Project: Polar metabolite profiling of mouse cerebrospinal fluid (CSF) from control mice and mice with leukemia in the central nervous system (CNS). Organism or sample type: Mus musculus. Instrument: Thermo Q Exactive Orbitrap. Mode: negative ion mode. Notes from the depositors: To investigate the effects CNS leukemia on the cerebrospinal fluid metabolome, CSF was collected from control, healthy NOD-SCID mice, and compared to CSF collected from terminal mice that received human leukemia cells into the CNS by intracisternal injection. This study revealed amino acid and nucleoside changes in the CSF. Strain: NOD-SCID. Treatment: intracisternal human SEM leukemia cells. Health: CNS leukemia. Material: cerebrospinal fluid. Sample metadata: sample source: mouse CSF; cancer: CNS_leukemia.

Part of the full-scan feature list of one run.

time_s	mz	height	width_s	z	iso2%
479	274.038	1.6e6	19	-	-
479	492.082	1.5e6	19	-	-
479	262.057	1.4e6	30	-	-
479	98.025	8.4e5	33	-	-
479	551.089	8.1e5	15	1	-
479	132.019	7.6e5	24	-	-
479	292.074	7.3e5	13	-	-
479	399.090	7.0e5	13	-	-
479	493.101	6.3e5	14	-	-
479	157.014	5.9e5	11	-	-
479	438.078	5.8e5	11	-	-
479	371.044	5.4e5	11	-	-
480	481.101	1.1e6	16	1	-
480	275.022	3.3e6	19	-	-
480	303.052	2.9e6	10	-	-
480	170.010	1.7e6	24	-	-
480	485.079	1.6e6	17	1	-
480	405.085	1.2e6	9	-	-
480	517.065	9.8e5	17	-	-
480	626.998	7.9e5	19	1	-
480	408.096	7.1e5	17	-	-
480	382.083	6.9e5	11	-	-
480	415.033	6.9e5	17	-	-
480	290.033	6.4e5	22	-	-
480	617.123	5.4e5	27	-	-
480	430.044	5.2e5	14	-	-
480	332.062	4.7e5	21	-	-
482	509.079	5.4e5	10	-	-
482	320.044	5.3e6	18	-	-
482	189.052	2.5e6	35	-	-
482	247.027	2.3e6	9	-	-
482	293.034	2.2e6	17	-	-
482	276.053	1.8e6	13	-	-
482	319.048	1.8e6	19	-	-
482	117.037	1.4e6	56	-	-
482	270.008	1.3e6	17	-	-
482	436.079	1.1e6	10	-	-
482	251.997	1.1e6	14	-	-
482	160.062	1.0e6	68	-	-
482	335.077	9.8e5	13	-	-
482	283.013	9.7e5	7	-	-
482	341.975	8.8e5	11	-	-
482	278.069	8.7e5	11	-	-
482	389.054	8.4e5	29	-	-
482	122.976	7.9e5	19	-	-
482	287.022	7.8e5	7	-	-
482	260.058	7.8e5	14	-	-
482	322.059	7.5e5	14	-	-
482	205.036	7.2e5	13	-	-
482	348.075	7.0e5	17	-	-
482	422.004	6.7e5	11	-	-
482	378.086	6.4e5	17	-	-
482	216.052	6.1e5	40	-	-
482	276.988	6.0e5	16	-	-
482	190.027	5.9e5	21	-	-
482	193.008	5.9e5	16	-	-
482	524.035	5.8e5	13	-	-
482	241.036	5.6e5	11	-	-
482	263.022	5.5e5	6	-	-
482	366.971	5.4e5	36	-	-
482	493.084	4.6e5	13	-	-
483	586.993	7.9e5	18	-	-
483	625.952	4.9e5	11	-	-
484	204.051	4.7e6	32	-	-
484	88.988	4.5e6	179	-	-
484	381.079	4.4e6	21	-	-
484	437.075	3.8e6	13	-	-
484	334.058	3.4e6	10	-	-
484	336.075	3.3e6	8	1	-
484	325.998	2.9e6	15	1	-
484	263.058	2.1e6	14	-	-
484	349.059	2.0e6	8	-	-
484	359.044	1.9e6	6	-	-
484	218.031	1.5e6	33	-	-
484	350.054	1.4e6	8	1	-
484	80.965	1.4e6	56	-	-
484	333.063	1.4e6	6	-	-
484	390.049	1.4e6	14	-	-
484	278.057	1.3e6	7	-	-
484	379.070	1.2e6	16	-	-
484	229.959	1.1e6	17	-	-
484	136.040	1.1e6	141	-	-
484	105.025	1.0e6	25	-	-
484	321.064	9.3e5	14	-	-
484	360.038	8.7e5	11	-	-
484	292.036	8.3e5	11	-	-
484	132.030	8.0e5	14	-	-
484	246.030	8.0e5	5	-	-
484	224.003	7.7e5	13	-	-
484	391.070	7.4e5	16	-	-
484	161.046	7.1e5	17	-	-
484	107.999	7.1e5	17	-	-
484	464.086	6.7e5	21	-	-
484	521.096	6.7e5	8	-	-
484	460.901	6.6e5	27	-	-
484	522.092	6.3e5	8	-	-
484	318.064	6.1e5	11	-	-
484	175.025	6.1e5	8	-	-
484	290.069	5.9e5	8	-	-
484	173.026	5.8e5	6	-	-
484	144.067	5.7e5	25	-	-
484	348.038	5.6e5	10	-	-
484	309.064	5.5e5	6	-	-
484	223.065	5.4e5	6	-	-
484	317.033	5.0e5	10	-	-
484	446.076	4.6e5	8	-	-
485	419.064	9.3e5	21	-	-
485	331.048	9.2e5	24	-	-
485	311.008	8.8e5	8	-	-
485	366.086	7.6e5	11	-	-
485	379.052	6.0e5	13	-	-
485	339.036	5.4e5	11	-	-
485	433.080	1.5e6	9	-	-
485	402.992	1.4e6	14	-	-
485	377.054	1.4e6	11	-	-
485	463.090	8.8e5	10	-	-
485	261.043	8.6e5	23	-	-
485	475.054	8.2e5	13	-	-
485	467.085	7.6e5	9	-	-
485	151.997	7.2e5	24	-	-
485	152.035	5.9e5	17	-	-
486	351.074	4.2e6	8	1	-
486	345.027	8.6e5	12	-	-
486	350.080	5.7e5	11	-	-
487	387.038	5.4e6	10	1	-
487	233.048	4.9e6	19	-	-
487	378.049	3.5e6	10	-	-
487	495.080	3.3e6	11	1	-
487	361.058	2.6e6	16	-	-
487	362.042	2.2e6	11	-	-
487	464.073	1.8e6	11	-	-
487	327.048	1.8e6	11	-	-
487	363.074	1.7e6	14	-	-
487	386.042	1.4e6	7	-	-
487	138.986	9.3e5	10	-	-
487	405.049	8.5e5	11	-	-
487	350.042	7.8e5	5	-	-
487	381.049	6.1e5	13	-	-
487	393.049	6.0e5	8	-	-
487	447.060	5.7e5	8	-	-
487	168.013	5.2e5	16	-	-
487	451.090	4.7e5	16	-	-
488	364.070	3.5e6	10	1	-
488	333.028	3.0e6	17	-	-
488	421.080	1.3e6	14	-	-
488	332.032	7.0e5	13	-	-
488	494.083	7.0e5	10	-	-
488	332.044	3.1e6	12	-	-
488	351.038	2.4e6	19	1	-
488	153.067	1.1e6	63	-	-
488	197.009	8.0e5	14	-	-
488	380.065	7.4e5	21	-	-
488	435.060	6.7e5	18	-	-
488	266.999	6.2e5	19	-	-
488	477.070	6.0e5	21	-	-
488	132.996	5.7e5	6	-	-
488	95.980	4.9e5	14	-	-
490	255.062	5.6e5	14	-	-
490	163.015	2.2e6	29	-	-
492	170.994	1.8e6	21	-	-
492	192.040	1.3e6	36	-	-
492	457.084	1.1e6	13	-	-
492	507.081	1.1e6	16	-	-
492	356.084	9.7e5	7	-	-
492	375.038	5.8e5	10	-	-
493	234.062	4.7e6	27	1	-
493	542.046	2.0e6	12	1	-
493	290.057	2.0e6	15	-	-
493	247.063	1.0e6	15	-	-
493	277.043	8.9e5	5	-	-
493	130.023	6.2e5	16	-	-
493	127.021	6.1e5	16	-	-
493	184.025	6.0e5	11	-	-
493	397.064	5.3e5	5	-	-
493	314.052	4.8e5	6	-	-
494	335.070	9.6e5	11	-	-
495	131.035	2.1e6	13	-	-
495	372.079	1.6e6	14	-	-
495	83.762	9.1e5	17	-	-
495	335.206	8.8e5	9	-	-
495	103.007	8.4e5	11	-	-
495	370.064	7.6e5	5	-	-
495	273.073	5.0e5	6	-	-
495	110.991	4.7e5	11	-	-
496	352.057	7.1e5	19	-	-
496	353.054	4.1e6	15	1	-
496	446.991	3.8e6	16	1	-
496	370.017	1.6e6	21	1	-
496	376.050	1.3e6	16	-	-
496	156.067	1.1e6	16	-	-
496	232.046	1.0e6	14	-	-
496	354.068	8.4e5	16	-	-
496	335.211	6.1e5	14	-	-
496	357.095	5.5e5	5	-	-
496	184.062	5.4e5	10	-	-
496	104.035	5.4e5	11	-	-
497	397.964	2.5e6	3	-	-
497	350.976	2.0e6	8	1	-
497	426.938	1.6e6	3	-	-
497	276.988	1.0e6	3	-	-
